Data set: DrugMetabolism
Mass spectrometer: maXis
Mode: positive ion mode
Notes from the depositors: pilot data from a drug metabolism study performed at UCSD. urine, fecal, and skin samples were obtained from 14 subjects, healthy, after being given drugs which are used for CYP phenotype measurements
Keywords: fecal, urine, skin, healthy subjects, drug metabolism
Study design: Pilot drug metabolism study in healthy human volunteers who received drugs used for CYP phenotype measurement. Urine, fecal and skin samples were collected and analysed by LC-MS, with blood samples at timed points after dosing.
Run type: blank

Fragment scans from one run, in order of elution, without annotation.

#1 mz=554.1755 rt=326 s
#;mz;relative abundance
1;167.0527;76
2;190.9949;61
3;223.0635;542
4;224.0622;102
5;225.0432;143
6;225.0705;49
7;266.9864;46
8;267.9955;47
9;281.0530;148
10;285.0056;85
11;287.0099;53
12;297.0841;56
13;298.0883;62
14;299.0630;152
15;300.0425;44
16;300.0647;108
17;303.0148;47
18;319.0477;43
19;341.0197;58
20;355.0702;828
21;355.1157;62
22;356.0673;219
23;357.0697;158
24;358.0677;43
25;359.0277;65
26;367.0744;43
27;371.0982;999
28;372.1045;330
29;373.0944;132
30;374.1055;53
31;415.0248;46
32;429.0869;55
33;445.1309;50
34;445.1693;47
35;550.6223;75
36;551.6357;139

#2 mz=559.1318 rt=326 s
#;mz;relative abundance
1;223.9907;21
2;224.0677;26
3;225.0596;16
4;226.0538;16
5;227.0464;26
6;230.9724;37
7;239.0976;22
8;268.0045;23
9;284.9992;24
10;297.0807;17
11;298.0491;19
12;299.0747;18
13;329.9559;21
14;341.9890;21
15;356.0702;54
16;356.1060;19
17;357.0645;62
18;372.0981;29
19;373.0998;149
20;374.0900;30
21;386.9376;18
22;388.8417;18
23;412.9835;28
24;429.0887;19
25;431.0786;19
26;535.0355;20
27;551.4594;18
28;551.8618;23
29;559.1331;999

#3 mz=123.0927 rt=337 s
#;mz;relative abundance
1;83.0559;999

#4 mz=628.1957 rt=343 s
#;mz;relative abundance
1;149.0458;50
2;167.0530;44
3;207.0292;40
4;209.0078;59
5;223.0628;544
6;224.0671;29
7;225.0420;150
8;227.0369;30
9;266.9990;63
10;281.0522;141
11;283.0429;35
12;284.0316;39
13;285.0102;209
14;287.0067;41
15;297.0841;106
16;298.0790;61
17;299.0612;203
18;300.0634;115
19;301.0569;62
20;341.0042;29
21;355.0714;791
22;356.0706;343
23;357.0658;196
24;359.0293;175
25;360.0278;41
26;361.0191;37
27;371.1014;999
28;372.1039;365
29;373.1000;299
30;429.0877;169
31;429.1465;27
32;430.0840;76
33;445.1195;353
34;446.1223;109
35;447.1183;57
36;625.0276;28

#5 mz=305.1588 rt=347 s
#;mz;relative abundance
1;184.8865;51
2;236.9001;70
3;238.9034;62
4;250.8889;56
5;264.8899;51
6;271.0187;56
7;271.9111;51
8;280.8964;51
9;282.9004;138
10;293.9691;59
11;298.9081;48
12;299.8846;90
13;303.1276;51
14;303.1896;48
15;305.1556;999

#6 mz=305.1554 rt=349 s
#;mz;relative abundance
1;90.9705;55
2;162.9056;64
3;167.0418;35
4;167.9970;55
5;204.8893;55
6;210.8138;40
7;234.8936;97
8;241.0771;64
9;245.1494;40
10;245.8915;37
11;252.9078;46
12;262.8868;170
13;270.9091;86
14;280.8843;37
15;281.9013;35
16;282.8908;44
17;286.1331;44
18;298.8932;44
19;303.1354;93
20;303.2021;62
21;305.1566;999

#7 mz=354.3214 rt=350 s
#;mz;relative abundance
1;76.9973;43
2;83.0839;27
3;99.0570;29
4;113.0287;54
5;113.0746;40
6;116.0504;37
7;131.0839;56
8;151.0300;34
9;183.1518;35
10;228.1830;46
11;247.1924;40
12;273.2327;53
13;295.2656;48
14;296.3362;40
15;303.9146;26
16;313.2917;240
17;314.2805;35
18;331.3020;999
19;332.3016;114
20;333.3063;85
21;334.3173;29
22;335.2124;27
23;337.2610;40
24;349.3160;46
25;354.3200;323

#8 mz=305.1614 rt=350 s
#;mz;relative abundance
1;80.9352;45
2;174.9596;53
3;189.9816;57
4;206.8853;51
5;216.8923;36
6;217.0579;57
7;222.8597;34
8;230.8699;38
9;232.1119;62
10;234.8942;36
11;236.8961;81
12;242.8531;36
13;244.0204;38
14;244.8848;49
15;250.8884;89
16;252.9099;111
17;254.8980;38
18;262.8897;40
19;280.8981;119
20;281.9062;55
21;282.8869;36
22;289.0576;70
23;300.9033;104
24;303.0227;40
25;303.1435;85
26;305.1578;999

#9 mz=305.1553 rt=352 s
#;mz;relative abundance
1;97.0990;36
2;136.0149;32
3;153.1253;36
4;191.8936;40
5;193.8917;44
6;232.8824;32
7;234.8470;38
8;234.8742;42
9;234.9046;86
10;246.8885;34
11;254.8983;36
12;262.8866;34
13;263.8854;56
14;264.0625;44
15;264.8859;118
16;265.9212;40
17;266.2075;48
18;280.8973;42
19;280.9223;38
20;282.8997;56
21;282.9875;46
22;294.6860;48
23;299.9097;84
24;300.9021;58
25;303.1351;64
26;305.1553;999

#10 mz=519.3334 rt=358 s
#;mz;relative abundance
1;190.9022;50
2;209.0027;91
3;217.1042;120
4;235.0479;55
5;239.1474;64
6;256.9030;108
7;270.8620;58
8;275.1579;64
9;291.1122;280
10;299.0642;53
11;308.8396;50
12;309.1271;61
13;343.7512;88
14;347.1152;67
15;347.1747;774
16;347.2141;134
17;348.1316;76
18;348.1786;254
19;388.2045;76
20;400.8338;88
21;403.2415;330
22;403.3232;50
23;404.2440;196
24;405.2543;53
25;437.0237;58
26;459.2619;99
27;459.3024;999
28;460.2023;58
29;460.3165;330
30;462.3011;76
31;476.7687;55
32;476.9425;67
33;481.2750;202
34;482.2760;53
35;495.0403;53
36;517.3912;79

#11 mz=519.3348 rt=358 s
#;mz;relative abundance
1;118.9586;56
2;124.0363;54
3;153.0910;98
4;156.9895;62
5;174.0839;59
6;235.0493;149
7;236.0503;51
8;252.9991;80
9;253.0639;71
10;268.9925;92
11;291.1036;122
12;302.7886;68
13;305.0576;51
14;321.1489;68
15;323.0283;48
16;328.0665;68
17;344.8097;59
18;347.1800;975
19;348.1819;274
20;351.2209;51
21;353.1181;48
22;367.1752;68
23;375.2871;48
24;403.1881;104
25;403.2398;630
26;404.2476;80
27;416.1984;48
28;459.3063;999
29;459.3737;62
30;460.3001;223
31;460.3406;74
32;462.3209;54
33;481.2794;211
34;482.2926;51
35;493.2444;71
36;499.2988;48

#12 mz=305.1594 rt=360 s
#;mz;relative abundance
1;89.0559;66
2;113.0542;66
3;149.1303;66
4;169.0829;57
5;206.8698;69
6;209.8943;60
7;210.8171;96
8;211.8964;63
9;218.8862;63
10;220.8834;72
11;236.8879;78
12;237.8955;63
13;244.9011;84
14;245.8924;108
15;254.9142;72
16;262.8893;169
17;264.8836;102
18;265.0665;72
19;280.8995;445
20;282.8974;208
21;283.0293;60
22;283.8324;63
23;298.9234;105
24;299.9419;57
25;300.9115;87
26;303.1424;268
27;305.1569;999

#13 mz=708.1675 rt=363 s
#;mz;relative abundance
1;77.0191;61
2;171.9681;63
3;227.0481;118
4;259.0948;43
5;281.0477;51
6;281.8783;41
7;283.0482;43
8;287.2402;41
9;297.0915;43
10;299.0596;67
11;300.0649;53
12;301.0909;47
13;309.0272;53
14;311.1083;63
15;355.0629;53
16;356.0685;67
17;357.0671;124
18;358.0625;69
19;359.0584;47
20;370.9039;63
21;371.0919;51
22;373.0944;124
23;374.1081;93
24;382.7287;43
25;430.0884;126
26;431.0772;61
27;432.0879;81
28;447.1360;71
29;448.1184;51
30;530.9161;47
31;628.7813;45
32;638.4149;45
33;646.0452;69
34;654.1593;43
35;665.0306;43
36;708.1693;999

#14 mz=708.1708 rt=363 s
#;mz;relative abundance
1;169.0467;20
2;199.9567;21
3;225.0608;28
4;227.0263;21
5;283.0496;49
6;285.0201;23
7;287.0136;39
8;297.0897;59
9;298.0814;21
10;299.0656;45
11;301.0547;35
12;301.0791;20
13;301.9883;28
14;307.1376;28
15;342.0069;32
16;355.0700;71
17;356.0682;98
18;357.0713;81
19;358.0663;67
20;360.0868;23
21;361.0295;59
22;371.1075;38
23;372.1027;92
24;373.0944;53
25;374.1018;97
26;401.1379;23
27;430.0933;34
28;431.0885;24
29;432.0883;55
30;433.0941;32
31;446.1225;37
32;447.1140;25
33;449.1165;34
34;489.2545;23
35;525.9576;21
36;708.1721;999

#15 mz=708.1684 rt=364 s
#;mz;relative abundance
1;223.0755;63
2;225.0463;87
3;225.0658;67
4;226.0631;37
5;227.0504;57
6;228.0748;44
7;275.8986;35
8;297.0870;46
9;299.0818;69
10;301.0632;46
11;302.0470;41
12;306.0148;37
13;312.1968;41
14;313.0540;50
15;355.0677;61
16;357.0688;70
17;358.0750;39
18;359.0715;107
19;368.9864;37
20;372.0905;113
21;373.0683;44
22;373.1047;46
23;373.1410;48
24;374.0971;87
25;393.3109;37
26;430.0863;39
27;431.0914;59
28;432.0915;63
29;446.1250;100
30;447.1056;98
31;458.0661;63
32;479.1022;48
33;613.1560;57
34;704.2073;44
35;705.2062;44
36;708.1726;999

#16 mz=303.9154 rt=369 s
#;mz;relative abundance
1;191.8829;397
2;192.1471;219
3;192.8850;219
4;193.8801;397
5;217.0795;452
6;219.8792;233
7;226.8949;356
8;236.9111;452
9;237.9983;274
10;244.8931;315
11;244.9928;301
12;250.8917;410
13;252.8848;575
14;254.8963;383
15;262.8970;712
16;263.8773;274
17;264.8601;219
18;265.8982;329
19;271.9174;342
20;278.9134;712
21;280.9006;999
22;281.0203;246
23;281.8895;274
24;281.9112;246
25;282.9086;246
26;298.9138;534
27;299.9140;246

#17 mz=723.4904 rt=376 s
#;mz;relative abundance
1;126.0202;62
2;243.1192;39
3;327.0724;47
4;328.0840;41
5;335.9465;73
6;340.2439;51
7;358.8363;83
8;363.1887;39
9;368.1363;39
10;439.2125;98
11;440.1942;75
12;461.9650;41
13;490.0268;36
14;495.2692;331
15;497.2726;41
16;539.4330;39
17;542.7454;79
18;551.3253;325
19;552.3256;90
20;578.5227;47
21;605.7990;56
22;607.4001;257
23;608.3938;220
24;609.4006;58
25;638.9778;51
26;662.8123;43
27;663.3918;66
28;663.4542;999
29;664.4488;443
30;665.4643;182
31;670.8962;39
32;685.4393;257
33;686.4702;68
34;687.4477;88
35;689.5599;73
36;721.2241;39

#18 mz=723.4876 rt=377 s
#;mz;relative abundance
1;317.0446;24
2;327.0471;22
3;327.0898;40
4;364.2689;25
5;383.1429;51
6;439.2074;66
7;440.1933;24
8;465.0956;26
9;495.2656;144
10;495.3164;46
11;496.2692;42
12;496.3235;25
13;549.6631;21
14;551.3267;209
15;551.7547;25
16;552.3318;182
17;553.3364;59
18;554.8865;23
19;575.8256;27
20;605.3377;21
21;607.3934;406
22;608.4004;177
23;609.3934;128
24;663.4529;999
25;664.2379;24
26;664.4589;378
27;664.5396;29
28;665.4657;138
29;684.4084;31
30;685.4401;169
31;686.4302;56
32;686.5288;29
33;701.9916;22
34;720.1469;30
35;721.4632;23

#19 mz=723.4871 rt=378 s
#;mz;relative abundance
1;383.1414;25
2;439.2035;64
3;495.2675;182
4;496.2833;27
5;551.3286;230
6;552.3311;65
7;607.3886;361
8;608.3910;159
9;609.4056;31
10;663.4532;999
11;664.4596;514
12;665.4586;106
13;685.4372;228
14;686.4274;69
15;687.4421;29

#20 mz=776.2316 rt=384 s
#;mz;relative abundance
1;111.0604;59
2;114.0618;59
3;167.0570;66
4;207.0249;67
5;223.0594;221
6;224.0659;80
7;225.0451;84
8;266.9988;118
9;281.0499;65
10;282.0472;70
11;285.0112;74
12;297.0827;250
13;298.0991;66
14;299.0609;407
15;300.0562;82
16;341.0186;83
17;355.0709;806
18;356.0704;134
19;357.0656;149
20;359.0196;123
21;360.0284;94
22;371.1011;999
23;372.1007;339
24;373.1008;176
25;389.1203;62
26;429.0926;354
27;430.0972;117
28;432.0807;66
29;445.1158;488
30;446.1280;143
31;447.1192;104
32;503.1036;188
33;505.1010;76
34;519.1420;118
35;520.1450;82
36;776.2368;68

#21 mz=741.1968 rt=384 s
#;mz;relative abundance
1;115.9603;61
2;149.0439;170
3;167.0571;161
4;207.0285;84
5;213.0051;67
6;221.0775;105
7;225.0365;170
8;226.0443;96
9;239.0956;224
10;240.1003;124
11;266.0205;71
12;281.0490;190
13;282.0515;142
14;297.1120;73
15;299.0624;999
16;300.0659;212
17;301.0611;182
18;326.9657;63
19;341.0128;103
20;344.9789;77
21;355.0706;178
22;356.0766;151
23;359.0306;346
24;360.0294;165
25;415.0330;193
26;416.0296;96
27;417.0372;132
28;429.0874;348
29;430.0857;165
30;431.0917;119
31;503.0471;65
32;503.1037;587
33;504.1047;272
34;505.1040;232
35;607.3940;63
36;686.4345;65

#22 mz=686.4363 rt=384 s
#;mz;relative abundance
1;135.9731;35
2;173.0735;22
3;222.8425;22
4;223.8956;26
5;238.9970;26
6;271.0783;34
7;276.1571;30
8;304.0898;18
9;337.0825;27
10;383.1036;18
11;401.0663;21
12;429.1074;21
13;429.1935;29
14;487.0850;18
15;495.5082;24
16;565.2291;22
17;568.1666;34
18;585.1800;19
19;609.0459;23
20;610.3427;19
21;651.5082;26
22;661.9957;19
23;686.4414;999

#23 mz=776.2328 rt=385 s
#;mz;relative abundance
1;167.0549;67
2;223.0643;288
3;224.0617;46
4;225.0415;74
5;266.9997;36
6;281.0505;61
7;282.0587;61
8;283.0514;41
9;285.0077;92
10;297.0824;208
11;299.0602;326
12;300.0580;64
13;301.0654;41
14;341.0156;82
15;355.0703;601
16;356.0720;276
17;357.0729;129
18;359.0265;80
19;359.0705;44
20;360.0340;61
21;361.0273;49
22;371.1004;999
23;372.1041;355
24;373.0963;151
25;374.0929;36
26;429.0876;231
27;430.0868;170
28;445.1182;444
29;446.1211;222
30;447.1205;131
31;448.1327;36
32;503.1059;153
33;504.1115;59
34;505.1069;89
35;519.1302;65
36;520.1374;80

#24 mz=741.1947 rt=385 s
#;mz;relative abundance
1;147.0664;58
2;149.0429;158
3;150.0486;62
4;167.0523;155
5;225.0416;203
6;226.0444;58
7;239.0952;264
8;240.0911;90
9;265.0170;61
10;281.0512;273
11;282.0507;88
12;283.0466;69
13;285.0062;77
14;295.1125;58
15;299.0585;999
16;300.0612;237
17;301.0559;102
18;341.0187;69
19;342.0309;90
20;344.9850;112
21;346.9706;56
22;355.0697;257
23;356.0560;67
24;359.0249;265
25;360.0236;157
26;361.0295;144
27;415.0366;240
28;416.0397;120
29;429.0862;358
30;430.0827;230
31;495.2648;59
32;503.1114;393
33;504.0982;240
34;505.1002;192
35;506.1069;94
36;685.4468;67

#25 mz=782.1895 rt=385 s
#;mz;relative abundance
1;223.0638;165
2;224.0704;158
3;225.0500;125
4;227.0387;139
5;282.0520;158
6;287.0089;115
7;299.0558;287
8;299.0836;244
9;301.0629;152
10;337.1099;188
11;341.0255;125
12;355.0686;379
13;356.0713;538
14;357.0647;531
15;358.0702;211
16;361.0332;241
17;371.1035;264
18;372.1018;488
19;373.1014;643
20;374.0924;119
21;375.1046;129
22;376.0811;115
23;417.0403;125
24;431.0807;211
25;432.0856;168
26;433.0828;125
27;445.1174;155
28;446.1241;234
29;447.1173;399
30;448.1265;125
31;449.1275;112
32;476.1928;155
33;504.0991;139
34;506.1031;198
35;607.3879;135
36;782.1838;999

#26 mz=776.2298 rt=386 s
#;mz;relative abundance
1;110.0748;61
2;114.0623;63
3;212.9567;56
4;223.0667;191
5;224.0674;113
6;225.0458;78
7;267.0007;78
8;281.0531;131
9;283.0452;72
10;285.0016;95
11;286.0056;68
12;297.0863;108
13;299.0638;250
14;300.0647;102
15;341.0115;55
16;355.0679;544
17;356.0697;308
18;357.0698;119
19;359.0249;133
20;371.1004;999
21;372.1032;333
22;373.0873;120
23;374.1021;53
24;389.1105;61
25;429.0908;304
26;430.0994;83
27;445.1167;574
28;446.1243;150
29;447.1180;83
30;503.1050;109
31;504.1092;110
32;505.1076;112
33;519.1425;95
34;664.4630;62
35;742.1962;89
36;773.4446;54

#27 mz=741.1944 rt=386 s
#;mz;relative abundance
1;147.0629;175
2;149.0443;172
3;150.0416;82
4;167.0540;105
5;221.0840;93
6;225.0410;172
7;228.0400;85
8;239.0925;642
9;266.9981;88
10;281.0550;362
11;299.0607;847
12;300.0590;389
13;301.0630;216
14;341.0315;96
15;355.0716;511
16;356.0663;146
17;357.0790;108
18;359.0269;590
19;360.0266;193
20;369.1434;105
21;414.9701;102
22;415.0367;333
23;416.0328;178
24;417.0490;88
25;418.9907;99
26;425.2441;114
27;429.0912;321
28;430.0902;412
29;431.0905;169
30;439.8593;91
31;446.0879;111
32;503.1085;999
33;504.1019;210
34;505.1074;169
35;505.1464;99
36;663.4695;99

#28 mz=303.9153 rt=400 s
#;mz;relative abundance
1;209.0137;108
2;209.8607;122
3;209.9029;155
4;211.8983;131
5;222.9785;84
6;227.9043;89
7;232.8968;89
8;234.8923;310
9;236.8784;244
10;236.9119;94
11;240.8490;103
12;244.8912;80
13;250.8838;89
14;252.9045;277
15;254.9059;225
16;260.9651;89
17;262.8887;811
18;262.9855;89
19;264.8880;211
20;265.8634;103
21;268.8962;94
22;272.9070;98
23;280.8989;999
24;281.8990;422
25;282.8951;295
26;283.9000;178
27;296.9283;89
28;297.9206;75
29;298.8737;131
30;298.9149;408
31;300.8975;80

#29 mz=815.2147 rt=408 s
#;mz;relative abundance
1;147.0642;189
2;149.0446;66
3;225.0390;137
4;226.9197;66
5;239.0977;352
6;240.0938;158
7;265.1060;87
8;281.0532;258
9;282.0449;79
10;285.0105;258
11;295.0845;74
12;299.0564;394
13;300.0431;118
14;300.0627;158
15;342.0199;100
16;344.9829;74
17;355.0692;999
18;356.0683;447
19;357.0679;308
20;359.0322;92
21;362.0232;71
22;373.0790;158
23;415.0392;281
24;416.0411;160
25;421.0106;76
26;429.0902;279
27;430.0849;139
28;489.0606;168
29;503.1023;168
30;504.1136;163
31;506.0985;76
32;520.7369;79
33;577.1314;150
34;578.1323;82
35;755.3609;76
36;756.9930;74

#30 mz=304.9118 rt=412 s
#;mz;relative abundance
1;97.0610;68
2;134.9598;73
3;191.8721;108
4;193.9014;86
5;207.8723;57
6;209.9066;119
7;211.8934;78
8;226.8845;68
9;229.9100;73
10;232.8741;89
11;232.9875;65
12;234.8731;89
13;234.8962;240
14;234.9198;57
15;236.8891;127
16;239.8769;57
17;244.8829;116
18;246.8845;84
19;250.8880;165
20;252.9006;389
21;252.9904;81
22;254.9022;251
23;262.8864;286
24;263.8933;57
25;264.8839;62
26;265.8943;68
27;270.9374;62
28;272.9154;84
29;280.9008;999
30;281.9057;132
31;282.8937;294
32;282.9204;124
33;283.8910;151
34;298.9052;146
35;299.9108;65
36;303.0758;89

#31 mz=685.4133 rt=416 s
#;mz;relative abundance
1;144.9579;73
2;217.8600;68
3;223.0588;90
4;254.2274;60
5;271.0533;63
6;307.3159;68
7;318.8912;54
8;330.8451;63
9;337.1014;158
10;338.1121;63
11;372.1079;95
12;379.7554;93
13;396.0146;57
14;402.3056;73
15;404.9808;71
16;439.2050;57
17;442.1096;63
18;457.2001;82
19;458.1966;87
20;497.3680;54
21;503.8502;54
22;513.2571;278
23;514.2657;174
24;544.8853;57
25;562.9597;60
26;566.2377;65
27;569.3162;316
28;570.3245;259
29;595.9562;54
30;620.5956;54
31;625.3808;999
32;626.3863;547
33;627.3964;63
34;628.4000;57
35;641.0522;73
36;670.0948;87

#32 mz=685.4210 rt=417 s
#;mz;relative abundance
1;181.9474;78
2;279.2028;58
3;325.1064;78
4;403.2503;75
5;422.0972;69
6;425.0709;61
7;443.2981;84
8;445.1211;61
9;457.1983;92
10;458.1970;58
11;498.2598;75
12;513.2509;179
13;515.0143;61
14;516.2828;78
15;517.2184;78
16;523.4692;61
17;531.8304;87
18;538.8877;81
19;569.2078;58
20;569.3286;390
21;570.3239;234
22;571.3293;61
23;582.7928;81
24;625.3824;999
25;625.4423;78
26;625.4764;78
27;626.3856;341
28;627.3776;113
29;637.0466;113
30;642.0446;66
31;643.0535;104
32;643.4143;75
33;644.8536;78
34;646.9155;58
35;647.3537;78
36;660.9943;58

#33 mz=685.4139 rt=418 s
#;mz;relative abundance
1;97.0617;52
2;193.0707;54
3;203.1480;68
4;226.0754;59
5;249.8652;38
6;275.9110;54
7;352.9402;47
8;366.1701;66
9;429.0761;45
10;448.1111;41
11;457.2047;88
12;472.8751;50
13;510.0721;45
14;513.2562;269
15;514.2610;181
16;531.8670;79
17;550.3191;43
18;557.2704;50
19;569.3199;276
20;570.3276;104
21;607.2151;45
22;608.4264;45
23;620.7557;43
24;620.9767;41
25;621.2416;59
26;622.0292;41
27;625.2977;41
28;625.3856;999
29;626.0120;61
30;626.3833;350
31;627.3856;170
32;629.6490;59
33;641.0609;81
34;651.3196;61
35;655.8640;43
36;681.0291;41

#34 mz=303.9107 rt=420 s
#;mz;relative abundance
1;116.9573;212
2;126.9628;151
3;133.0986;166
4;147.0746;189
5;193.8953;144
6;207.8835;144
7;208.8628;204
8;215.8652;174
9;218.9014;288
10;226.1763;204
11;226.8838;265
12;232.8857;197
13;234.8956;961
14;236.8891;159
15;237.8890;174
16;240.9005;174
17;244.0378;189
18;244.8815;242
19;246.8737;151
20;250.8878;439
21;252.9005;484
22;254.9099;235
23;262.8870;469
24;262.9167;220
25;264.8792;174
26;270.9241;159
27;279.9144;288
28;280.8684;227
29;280.8989;999
30;281.9030;568
31;282.9037;333
32;285.1255;227
33;286.0776;182
34;298.9060;741
35;299.9177;303
36;302.1842;227

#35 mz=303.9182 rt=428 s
#;mz;relative abundance
1;92.9687;81
2;151.9360;68
3;185.1300;76
4;193.0121;63
5;193.8814;66
6;201.8860;63
7;209.8976;66
8;210.8808;134
9;211.8946;88
10;219.8958;58
11;233.9149;68
12;234.8987;184
13;236.8887;159
14;236.9151;93
15;237.9039;131
16;244.8955;217
17;245.8865;76
18;245.9247;73
19;250.8872;199
20;252.9032;298
21;254.9288;73
22;262.1076;63
23;262.8925;348
24;264.8990;73
25;266.9738;66
26;268.9139;61
27;271.9081;73
28;278.9093;103
29;279.9054;81
30;280.8993;999
31;281.8922;111
32;282.8940;346
33;283.9275;88
34;285.1753;63
35;298.9131;161
36;299.9231;86

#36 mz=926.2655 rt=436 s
#;mz;relative abundance
1;167.0530;145
2;223.0687;123
3;233.1562;64
4;239.0955;81
5;262.1527;77
6;268.9841;101
7;297.0776;116
8;298.0877;92
9;299.0611;213
10;355.0709;389
11;356.0674;259
12;357.0675;158
13;359.0246;134
14;361.0230;156
15;371.1027;999
16;372.1010;424
17;373.0967;250
18;374.1067;86
19;375.1013;114
20;415.0347;86
21;416.0407;68
22;429.0866;151
23;430.1009;72
24;431.0898;101
25;432.0864;72
26;445.1177;428
27;446.1310;64
28;447.1155;119
29;505.1030;64
30;520.1421;119
31;863.9951;64
32;889.2285;119
33;892.2172;64
34;917.5976;64
35;924.2877;121
36;926.2784;173

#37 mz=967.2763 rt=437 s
#;mz;relative abundance
1;221.0833;109
2;223.0623;102
3;239.0960;93
4;281.0494;110
5;285.0103;236
6;295.1021;107
7;297.0811;168
8;299.0621;289
9;300.0642;113
10;341.0154;152
11;355.0699;999
12;356.0724;485
13;357.0712;255
14;359.0285;267
15;370.1052;80
16;371.0988;895
17;372.0996;373
18;373.0989;250
19;415.0286;73
20;429.0862;761
21;430.0910;313
22;431.0836;271
23;432.0929;117
24;445.1223;595
25;446.1122;89
26;447.1133;203
27;503.1236;131
28;505.1144;137
29;519.1350;107
30;520.1398;145
31;651.1564;93
32;889.2328;89
33;890.2324;200
34;891.2351;201
35;892.2236;73
36;951.2719;93

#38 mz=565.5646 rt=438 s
#;mz;relative abundance
1;131.0793;75
2;156.9876;75
3;232.9995;43
4;233.0331;88
5;237.1126;94
6;281.2940;78
7;282.2764;338
8;283.2807;121
9;287.0928;54
10;293.1803;48
11;299.3079;420
12;300.2959;54
13;309.3301;220
14;310.3113;664
15;311.3093;214
16;323.8247;46
17;327.0043;48
18;327.3362;327
19;341.8964;46
20;343.0649;46
21;345.2017;51
22;379.1670;56
23;398.2970;48
24;422.1590;56
25;433.2317;48
26;502.1829;70
27;509.0012;56
28;524.0340;51
29;525.2751;64
30;540.9586;46
31;541.0096;62
32;546.3821;72
33;558.8011;78
34;562.3604;54
35;563.2599;75
36;565.5709;999

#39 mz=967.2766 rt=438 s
#;mz;relative abundance
1;151.0442;92
2;167.0525;86
3;221.0835;113
4;223.0586;292
5;225.0460;175
6;281.0537;108
7;285.0066;89
8;297.0861;100
9;299.0597;548
10;326.9698;89
11;355.0702;999
12;356.0710;381
13;357.0767;111
14;358.0711;124
15;359.0316;459
16;359.9091;95
17;361.0350;132
18;371.0995;651
19;372.1080;259
20;373.1035;257
21;429.0882;745
22;430.0911;267
23;431.0923;167
24;445.1202;232
25;446.1201;173
26;447.1182;181
27;503.0996;149
28;504.0986;111
29;505.1105;113
30;506.1415;130
31;577.1383;143
32;593.1011;100
33;889.2223;140
34;890.2316;95
35;891.2249;116
36;949.2540;127

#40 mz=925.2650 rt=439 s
#;mz;relative abundance
1;207.0298;101
2;221.0889;127
3;223.0629;92
4;224.0636;81
5;258.1594;113
6;281.0374;72
7;281.0567;118
8;285.0040;118
9;285.9910;72
10;297.0845;214
11;299.0634;277
12;300.0717;162
13;321.7003;87
14;341.0172;156
15;355.0710;886
16;356.0696;274
17;359.0263;352
18;371.1014;999
19;372.1060;294
20;373.0965;121
21;375.0648;98
22;391.7990;84
23;429.0897;410
24;430.0933;188
25;431.0886;95
26;445.0869;104
27;445.1214;378
28;446.1224;387
29;447.1097;118
30;519.1332;90
31;599.2694;95
32;647.3593;75
33;667.2278;87
34;866.9959;75
35;921.9900;104
36;925.2722;162
